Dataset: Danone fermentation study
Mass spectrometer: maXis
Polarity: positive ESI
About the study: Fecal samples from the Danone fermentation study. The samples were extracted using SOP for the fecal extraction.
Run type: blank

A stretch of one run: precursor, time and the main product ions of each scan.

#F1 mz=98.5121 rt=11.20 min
74.951;3
86.005;3
87.005;75
88.003;3
90.947;18
95.012;6
96.010;100
97.010;11

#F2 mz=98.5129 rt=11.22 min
79.001;3
84.949;3
87.004;100
88.055;4
89.963;3
90.948;9
95.013;4
95.987;9
96.009;93
97.007;12

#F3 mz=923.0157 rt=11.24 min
185.951;9
245.937;8
247.932;10
250.915;9
319.934;9
321.929;15
339.941;7
433.943;9
453.949;13
454.939;6
543.955;6
565.962;20
675.981;6
677.974;33
678.973;7
789.992;61
790.985;11
923.012;100

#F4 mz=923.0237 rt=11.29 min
246.923;7
247.931;15
317.932;5
319.934;7
321.931;17
341.935;9
431.948;7
433.942;7
451.956;7
545.955;7
565.966;17
657.972;6
677.976;38
678.990;8
789.990;52
790.998;11
807.999;6
923.014;100

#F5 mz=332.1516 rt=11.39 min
105.033;11
149.059;100
150.064;16
165.052;2
170.913;3
214.864;3
268.892;3
269.892;2
271.887;3
290.879;3
301.894;2

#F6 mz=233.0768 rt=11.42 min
85.962;9
105.033;22
149.986;8
163.016;6
164.872;9
168.916;11
169.947;6
170.912;10
190.089;8
192.980;8
194.926;9
209.064;7
209.947;16
210.949;6
213.949;6
219.137;7
226.901;11
233.076;100

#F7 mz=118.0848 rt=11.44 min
104.936;7
111.966;5
113.967;11
118.086;100

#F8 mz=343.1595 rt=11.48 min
105.033;22
163.075;100
164.079;17
222.035;6
236.837;7
264.866;8
271.873;7
278.845;8
292.352;7
294.985;6
296.883;6
298.965;10
318.890;7
320.933;8
321.933;6
322.886;7
323.882;7
341.230;7

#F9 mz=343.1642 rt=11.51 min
105.033;39
143.042;8
158.002;5
163.074;100
164.081;11
198.847;4
231.070;4
243.062;3
253.948;3
266.171;6
276.886;5
279.164;6
297.923;6
308.873;5
318.894;5
330.368;6
335.818;7
341.068;4

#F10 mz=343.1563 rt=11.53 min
105.034;21
149.061;7
163.053;6
163.075;100
164.076;14
174.997;6
198.042;5
228.033;5
240.911;4
246.990;4
267.011;5
272.886;6
280.873;5
318.894;5
320.842;6
321.011;4
338.365;7
340.016;5

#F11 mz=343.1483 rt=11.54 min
104.887;4
104.915;4
105.034;22
149.033;5
149.055;5
163.075;100
163.116;6
164.078;19
249.894;4
254.850;4
256.882;6
266.887;4
270.887;5
285.839;4
301.852;5
308.868;6
316.858;6
336.853;5

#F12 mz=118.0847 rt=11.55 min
74.952;4
79.950;5
94.016;7
94.944;7
96.011;11
102.946;7
118.086;100

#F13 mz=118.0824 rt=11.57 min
74.933;4
76.934;5
94.949;7
112.953;6
118.085;100

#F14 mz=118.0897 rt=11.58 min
76.934;21
94.945;7
104.938;6
118.086;100

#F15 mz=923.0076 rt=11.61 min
229.921;6
246.923;5
247.931;17
250.910;9
319.934;11
321.931;16
339.944;10
341.936;6
433.944;7
451.950;7
453.947;17
545.956;6
565.961;23
677.977;39
678.977;8
789.991;60
790.993;14
923.015;100

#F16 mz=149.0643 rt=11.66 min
95.048;5
105.034;100
106.039;7
122.015;7
125.001;8
127.000;11
131.999;7
134.099;15
135.103;36
140.952;20
144.987;11

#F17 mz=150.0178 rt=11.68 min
77.040;15
105.034;100
108.988;12
122.019;10
134.102;19
135.103;62
146.027;15
150.019;88

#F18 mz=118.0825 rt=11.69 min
100.078;100

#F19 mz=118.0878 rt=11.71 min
94.012;5
94.944;6
118.087;100

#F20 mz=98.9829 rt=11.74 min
80.974;7
87.005;35
92.907;9
95.984;8
96.009;17
98.984;100

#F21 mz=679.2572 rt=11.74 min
243.092;7
334.834;7
337.050;7
337.104;59
338.109;17
339.106;9
365.136;100
366.143;29
380.930;7
382.837;8
383.206;8
387.051;8
426.325;7
507.160;14
549.719;7
578.417;7
601.462;9
634.906;6

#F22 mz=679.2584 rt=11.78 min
327.917;7
337.066;7
337.106;79
338.107;11
364.841;8
365.137;100
366.140;21
367.137;10
398.821;6
399.749;7
406.164;7
532.743;11
534.204;7
555.360;8
558.718;6
593.939;8
627.269;7
640.915;9

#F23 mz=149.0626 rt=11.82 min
89.061;2
97.010;3
105.031;17
106.033;3
112.938;2
124.976;3
131.994;2
134.094;2
135.104;12
139.982;2
140.953;2
144.985;2
149.060;100

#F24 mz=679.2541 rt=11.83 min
163.086;5
266.834;4
336.166;7
337.104;100
337.207;7
338.108;19
365.134;96
366.153;7
374.042;6
467.025;5
486.199;10
486.689;6
508.690;4
526.345;4
536.302;6
542.755;5
545.802;8
601.715;9

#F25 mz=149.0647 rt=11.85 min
77.037;17
102.972;10
104.006;13
105.034;100
121.969;16
122.019;22
126.973;17
135.106;13

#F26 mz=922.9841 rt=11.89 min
229.922;15
245.937;12
247.932;28
248.917;12
250.912;10
256.968;11
319.933;16
321.930;16
453.948;13
543.954;10
545.958;12
563.968;11
565.961;51
675.983;10
677.977;61
678.979;15
789.986;100
791.000;25

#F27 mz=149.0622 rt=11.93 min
78.995;2
97.006;2
104.013;1
105.034;12
121.956;1
126.967;1
135.104;8
149.059;100

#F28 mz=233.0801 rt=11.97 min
105.033;12
130.998;4
139.113;7
150.934;6
170.914;5
178.946;6
178.993;6
191.940;5
193.898;7
211.939;7
216.069;7
228.963;5
233.078;100

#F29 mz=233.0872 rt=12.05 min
104.075;58
105.041;86
121.968;53
168.902;60
170.910;47
174.138;86
191.987;44
192.979;56
193.932;63
197.006;100
211.934;98
216.047;60
224.928;60
226.042;42
229.928;49
230.951;51

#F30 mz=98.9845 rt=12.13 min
87.006;41
87.052;9
96.012;6
98.984;100

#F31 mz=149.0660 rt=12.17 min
105.032;100
122.099;10
129.981;12
130.006;17
135.107;14

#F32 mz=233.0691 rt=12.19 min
105.035;72
112.077;31
114.970;35
117.935;32
188.085;37
189.115;34
209.949;100
209.976;34
215.023;92
218.068;38
218.930;45

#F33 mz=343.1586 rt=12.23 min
98.976;3
105.035;25
106.039;4
136.136;6
152.998;6
163.037;3
163.076;100
164.057;4
164.081;11
238.897;5
257.042;3
297.868;3
298.898;3
322.874;3
325.068;3
331.222;5
336.866;3
341.265;5

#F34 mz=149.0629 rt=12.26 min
105.033;100
115.061;13
119.072;11
130.008;17
134.096;9
135.104;38

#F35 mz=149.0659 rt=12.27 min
77.039;12
100.075;17
100.969;13
104.943;13
105.032;100
130.010;11
135.104;13
138.954;16

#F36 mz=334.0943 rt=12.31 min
77.039;3
106.037;3
149.061;100
150.060;15
151.076;2
155.038;2
217.953;4
218.020;2
248.894;2
260.857;3
261.884;3
268.880;3
271.278;2
276.799;4
294.892;3
300.907;3
318.957;3
334.095;4

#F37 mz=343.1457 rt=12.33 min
95.051;4
105.034;24
106.038;4
163.076;100
164.082;21
180.962;4
197.017;6
208.885;4
212.979;4
253.943;3
272.875;4
307.178;4
308.065;4
340.051;4

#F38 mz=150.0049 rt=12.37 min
79.052;13
105.033;100
106.036;26
107.045;12
122.018;11
128.016;11
132.000;14
135.104;22
140.028;10
144.989;20

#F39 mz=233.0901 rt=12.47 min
105.033;100
160.987;32
205.016;47
209.059;46
212.964;40
225.043;25
228.953;26

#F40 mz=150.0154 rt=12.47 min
77.039;29
80.991;17
105.035;100
106.036;13
112.956;13
113.960;9
128.964;12
132.007;17
135.106;59
150.018;40

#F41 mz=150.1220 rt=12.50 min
105.033;100
131.001;16
135.103;66

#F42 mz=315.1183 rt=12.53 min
105.033;12
106.040;3
149.059;100
150.064;10

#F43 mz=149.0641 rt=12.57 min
84.958;6
88.945;9
97.009;9
105.033;100
132.003;12
134.026;11

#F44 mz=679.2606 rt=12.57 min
127.033;4
164.994;5
204.005;5
330.104;5
337.105;57
338.112;11
364.013;5
365.135;100
366.139;23
410.882;4
484.380;5
501.799;4
510.773;4
532.121;4
559.984;4
586.022;4
603.877;5
607.745;5

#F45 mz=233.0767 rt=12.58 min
105.032;14
137.060;5
149.945;4
174.083;3
179.013;5
184.941;7
186.934;4
192.949;4
192.972;4
193.934;7
197.014;3
205.157;7
208.942;4
211.058;3
214.969;7
233.079;100

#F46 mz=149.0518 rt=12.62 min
105.035;100
106.037;9
120.078;8
122.019;13
126.969;9
131.976;11
132.009;12

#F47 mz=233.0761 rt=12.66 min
105.033;10
160.997;7
168.925;6
173.081;7
178.913;7
179.005;9
181.041;6
192.964;5
198.016;7
205.036;8
209.071;10
210.950;7
215.027;15
233.080;100

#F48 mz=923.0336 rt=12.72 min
229.923;13
246.924;11
247.933;37
248.918;9
250.910;12
299.926;9
321.930;31
341.941;9
342.916;14
453.950;21
545.967;10
565.961;33
566.944;12
657.970;17
677.974;100
678.974;13
789.991;66
790.986;16

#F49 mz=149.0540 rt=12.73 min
77.038;17
78.956;6
91.934;7
105.035;100
106.040;12
130.006;10
132.005;12
134.997;10
135.107;6
136.928;9
146.029;7

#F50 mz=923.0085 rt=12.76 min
247.933;16
250.911;5
319.933;8
320.921;5
321.927;10
339.936;8
342.920;6
433.944;16
453.948;6
545.957;8
563.960;7
565.963;17
566.961;5
657.964;5
677.974;44
789.988;56
790.995;11
923.010;100

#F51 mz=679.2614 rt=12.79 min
115.038;4
243.102;6
329.186;3
337.107;30
338.117;12
365.040;3
365.135;100
366.134;19
372.079;3
394.798;3
511.021;3
556.706;4
556.949;4
565.842;3
576.627;5
627.616;3
637.528;4
647.996;4

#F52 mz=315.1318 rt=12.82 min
105.034;11
106.038;2
149.060;100
150.065;10

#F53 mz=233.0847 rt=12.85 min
105.034;35
154.941;39
160.948;28
163.073;53
178.996;47
190.963;54
192.926;56
192.946;39
197.013;47
205.975;39
207.056;40
209.065;100
215.020;49

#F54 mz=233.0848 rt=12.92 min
105.035;100
169.949;19
178.998;22
185.961;15
189.076;27
191.025;27
197.011;63
198.014;21
209.069;28
209.975;28
215.020;21
218.068;24

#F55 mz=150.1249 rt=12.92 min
77.035;8
84.963;5
105.034;42
106.034;8
131.930;7
144.982;6
150.129;100

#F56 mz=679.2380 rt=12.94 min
215.035;5
297.109;3
337.014;3
337.101;35
339.130;5
353.291;6
361.910;4
365.132;100
366.143;21
370.997;3
466.827;6
473.304;4
515.484;4
532.945;3
589.772;3
595.255;3
599.861;4
655.507;5

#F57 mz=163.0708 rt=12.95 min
105.034;17
105.068;6
113.964;8
117.057;9
117.073;8
117.980;7
118.970;5
125.026;13
152.952;7
163.075;100

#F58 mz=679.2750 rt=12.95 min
149.058;9
171.030;8
251.958;6
336.868;8
337.104;64
338.110;28
339.105;6
365.091;17
365.135;100
365.251;7
366.070;8
366.144;37
415.064;7
421.303;9
528.852;6
536.840;6
565.970;6
567.738;6

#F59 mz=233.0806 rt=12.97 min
105.032;16
138.063;9
140.926;6
143.009;10
165.014;5
197.122;8
205.004;5
208.883;6
208.941;10
208.989;5
211.934;10
218.069;10
219.917;10
233.078;100

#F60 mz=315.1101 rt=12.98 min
105.036;11
149.060;100
150.063;12

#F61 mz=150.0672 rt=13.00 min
95.053;6
99.005;9
105.033;100
121.086;7
131.917;8
132.001;25
133.950;7
135.104;23
140.948;8

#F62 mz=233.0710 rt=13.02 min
105.034;63
153.005;38
168.947;42
181.020;56
191.062;52
191.109;50
192.981;52
209.062;100
210.936;38
215.029;52
218.074;77
224.992;40
